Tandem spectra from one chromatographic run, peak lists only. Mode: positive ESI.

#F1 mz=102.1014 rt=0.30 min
51.0167 (100.0)
55.0224 (17.0)
50.0092 (16.4)
77.0298 (14.0)
71.0533 (3.7)
52.0180 (3.7)
56.0316 (3.2)
57.0391 (3.2)
74.0065 (2.8)
62.0065 (1.8)
63.0152 (1.8)
74.9127 (1.8)

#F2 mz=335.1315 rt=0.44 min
142.0804 (100.0)
170.0719 (74.9)
159.0723 (16.9)
143.0868 (15.3)
71.0507 (14.3)
111.0664 (13.7)
61.0011 (13.1)
144.0877 (12.9)
120.0258 (11.4)
118.0519 (11.2)
147.0568 (9.6)
141.0736 (9.0)
58.0594 (8.6)
127.0570 (8.6)
121.0217 (7.6)
171.0855 (7.3)
72.0388 (6.8)
208.0648 (6.3)
130.0053 (6.1)
165.1138 (5.9)
91.0456 (5.6)
171.0739 (5.6)
57.0459 (5.3)
195.0849 (5.1)
117.0396 (5.0)
217.1175 (5.0)
130.0665 (4.8)
138.0428 (4.7)
96.0360 (4.6)
208.0795 (4.6)
152.9989 (4.2)
157.0224 (4.1)
126.0856 (4.1)
126.0537 (3.9)
143.0476 (3.9)
100.0243 (3.8)

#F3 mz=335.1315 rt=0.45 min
142.0812 (100.0)
170.0716 (66.5)
159.0749 (24.7)
58.0578 (18.7)
71.0513 (16.3)
127.0602 (14.6)
72.0347 (9.6)
71.0268 (9.3)
199.0436 (9.0)
126.0502 (7.3)
111.0629 (6.8)
143.0549 (6.2)
199.9660 (6.2)
59.0664 (6.1)
59.0534 (6.1)
157.0425 (6.0)
91.0460 (5.9)
123.0099 (5.8)
141.0294 (5.4)
64.9886 (5.2)
249.0906 (5.1)
218.9261 (4.9)
154.0439 (4.8)
174.0610 (4.5)
179.0468 (4.5)
133.0428 (4.3)
205.0499 (4.3)
159.0356 (4.3)
58.0442 (4.3)
172.0777 (4.2)
173.0485 (4.0)
155.1966 (3.8)
140.0992 (3.8)
217.0022 (3.7)
148.0233 (3.6)
199.0671 (3.6)

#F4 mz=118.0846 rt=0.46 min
58.0584 (100.0)
77.0295 (67.9)
51.0162 (64.8)
65.0310 (30.5)
59.0613 (6.1)
94.0289 (5.8)
103.0424 (5.7)
67.0194 (4.7)
91.0409 (4.3)
57.0380 (3.3)
52.0262 (3.3)
75.0141 (3.2)
63.0137 (3.2)
74.9118 (2.9)
79.0066 (2.6)
66.0373 (2.6)
53.0314 (2.4)
76.0193 (2.3)
89.0254 (2.1)
72.9284 (2.0)
81.0320 (1.7)
56.0439 (1.7)
100.9260 (1.6)
55.0117 (1.6)
78.0344 (1.4)
55.9271 (1.4)
50.0089 (1.1)
62.0032 (1.0)

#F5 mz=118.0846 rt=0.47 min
58.0534 (100.0)
77.0256 (89.0)
51.0117 (80.1)
65.0260 (25.4)
91.0417 (14.6)
66.0347 (6.7)
67.0181 (6.0)
52.0179 (5.3)
55.0092 (4.5)
59.0507 (4.4)
50.0044 (4.0)
94.0286 (3.5)
59.0626 (3.4)
52.9899 (3.1)
55.9208 (3.1)
76.0176 (2.9)
102.0295 (2.7)
74.9087 (2.6)
100.9213 (2.3)
93.0406 (1.6)
76.9255 (1.6)
63.0130 (1.2)
103.0384 (1.2)
57.0447 (1.1)
116.0324 (1.1)
90.8905 (1.1)

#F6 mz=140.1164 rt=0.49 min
58.0535 (100.0)
68.0371 (31.1)
95.0466 (29.6)
56.0376 (17.2)
89.0262 (15.4)
63.0089 (11.4)
81.0315 (11.1)
112.0097 (10.8)
54.0214 (8.1)
113.0208 (7.7)
57.0327 (7.7)
82.0393 (6.6)
95.0092 (5.9)
114.0321 (5.9)
59.0568 (5.0)
60.9385 (4.2)
88.0066 (3.8)
52.0165 (3.5)
61.9360 (3.3)
59.0343 (3.0)
126.0511 (2.6)

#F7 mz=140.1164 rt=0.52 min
58.0545 (100.0)
89.0255 (44.1)
67.0281 (35.1)
68.0390 (26.6)
95.0439 (21.0)
63.0122 (14.9)
57.0304 (13.9)
54.0213 (12.8)
82.0402 (11.5)
115.0253 (11.0)
98.0362 (10.8)
115.0385 (10.8)
56.0397 (10.2)
62.9694 (10.2)
96.0446 (10.1)
59.0564 (10.1)
112.0333 (9.0)
88.0172 (8.4)
86.0654 (6.6)
53.0245 (6.2)
51.0117 (6.0)
94.0502 (5.2)
81.0342 (4.7)
114.0258 (4.4)
65.0297 (3.7)
56.0241 (3.4)
114.0369 (3.1)
75.0091 (2.4)
117.0410 (2.3)
97.0623 (2.1)

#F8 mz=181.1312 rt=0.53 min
72.0678 (100.0)
101.0225 (54.3)
157.0663 (42.2)
128.0316 (42.1)
55.0421 (41.5)
107.0445 (36.3)
77.0253 (36.0)
123.0775 (32.0)
108.0642 (31.1)
67.0415 (30.4)
55.9979 (30.3)
110.0055 (28.2)
54.0203 (27.4)
59.9916 (26.7)
94.0469 (25.9)
80.0398 (25.1)
129.0550 (24.3)
137.0558 (22.8)
65.0271 (22.2)
123.0465 (21.1)
154.0464 (19.8)
125.0900 (18.9)
135.0775 (18.3)
130.0426 (17.1)
92.0342 (16.6)
97.0735 (16.1)
96.0687 (15.8)
81.0283 (15.7)
82.0507 (15.0)
67.9990 (14.3)
102.0331 (14.1)
142.0370 (13.8)
58.0509 (13.2)
68.0417 (11.4)
78.0292 (11.3)
95.0456 (11.2)

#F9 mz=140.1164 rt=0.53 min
58.0535 (100.0)
56.0369 (35.1)
115.0386 (23.2)
54.0219 (19.8)
68.0365 (17.0)
82.0371 (15.1)
58.0158 (13.1)
95.0467 (13.1)
52.9282 (10.6)
62.9689 (7.5)
83.0434 (7.4)
63.0104 (7.0)
59.9438 (6.2)
80.0347 (5.7)
70.0564 (5.1)
51.0091 (4.7)
59.0537 (4.7)
57.0380 (4.0)
60.9974 (3.9)
52.0061 (3.9)
68.0084 (3.3)
117.0397 (2.5)
60.9396 (2.4)
90.0355 (2.2)
98.0627 (1.8)
67.0301 (1.8)
83.0855 (1.3)
60.9751 (1.2)

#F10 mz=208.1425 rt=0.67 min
77.0265 (100.0)
103.0403 (48.7)
91.0420 (32.1)
121.0501 (19.5)
93.0558 (15.2)
71.0490 (13.0)
104.0437 (9.2)
78.0305 (8.0)
57.0337 (6.3)
92.0434 (4.0)
72.0535 (3.8)
81.0187 (3.5)
69.0424 (3.4)
168.0682 (3.1)
65.0288 (2.5)
156.0699 (2.3)
120.0327 (2.1)
140.0384 (1.9)
55.0066 (1.8)
115.0380 (1.8)
78.9896 (1.6)
95.0624 (1.5)
122.0590 (1.4)
58.0532 (1.3)
141.0417 (1.2)
96.0360 (1.0)

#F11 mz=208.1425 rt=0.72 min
77.0254 (100.0)
103.0411 (51.4)
91.0395 (47.5)
93.0560 (31.4)
71.0477 (29.8)
121.0488 (28.2)
78.0282 (18.0)
57.0323 (16.1)
104.0446 (10.4)
122.0781 (9.6)
108.0539 (7.0)
121.0731 (6.6)
167.0602 (5.8)
67.0443 (5.8)
166.0491 (5.3)
70.0515 (5.3)
55.0061 (3.6)
149.0869 (3.5)
58.0352 (3.3)
190.1268 (3.1)
68.0364 (3.1)
129.0422 (3.0)
94.0468 (2.9)
182.0515 (2.7)
88.0700 (2.0)
168.0681 (1.8)
56.0366 (1.3)
51.0113 (1.2)

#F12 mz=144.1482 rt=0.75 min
57.0333 (100.0)
91.0416 (45.0)
115.0392 (42.0)
89.0255 (35.0)
65.0272 (29.2)
90.0334 (28.8)
71.0488 (26.2)
117.0416 (22.3)
116.0449 (21.9)
77.0259 (21.3)
63.0122 (12.2)
104.0367 (11.9)
58.0379 (11.9)
56.0249 (11.8)
75.0141 (10.6)
127.0393 (10.5)
57.0598 (9.0)
118.0413 (7.0)
128.0347 (6.8)
90.8894 (6.6)
72.0556 (6.0)
92.0451 (4.9)
64.0193 (4.7)
52.0168 (4.6)
101.0235 (3.6)
66.0325 (3.5)
102.0344 (3.3)
51.0120 (3.2)
71.9919 (2.6)
140.0300 (2.2)
87.9687 (1.5)
92.0198 (1.3)

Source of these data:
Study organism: Marine sponges, algae and tunicates
Study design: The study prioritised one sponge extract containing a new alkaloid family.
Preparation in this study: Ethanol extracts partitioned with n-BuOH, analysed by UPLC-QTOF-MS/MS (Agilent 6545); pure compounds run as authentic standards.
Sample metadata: material: marine sponge n-BuOH extract; extract: n-BuOH partition of EtOH extract; method: UPLC-QTOF MS/MS, Agilent 6545
Dataset: Marine Specimens Lab
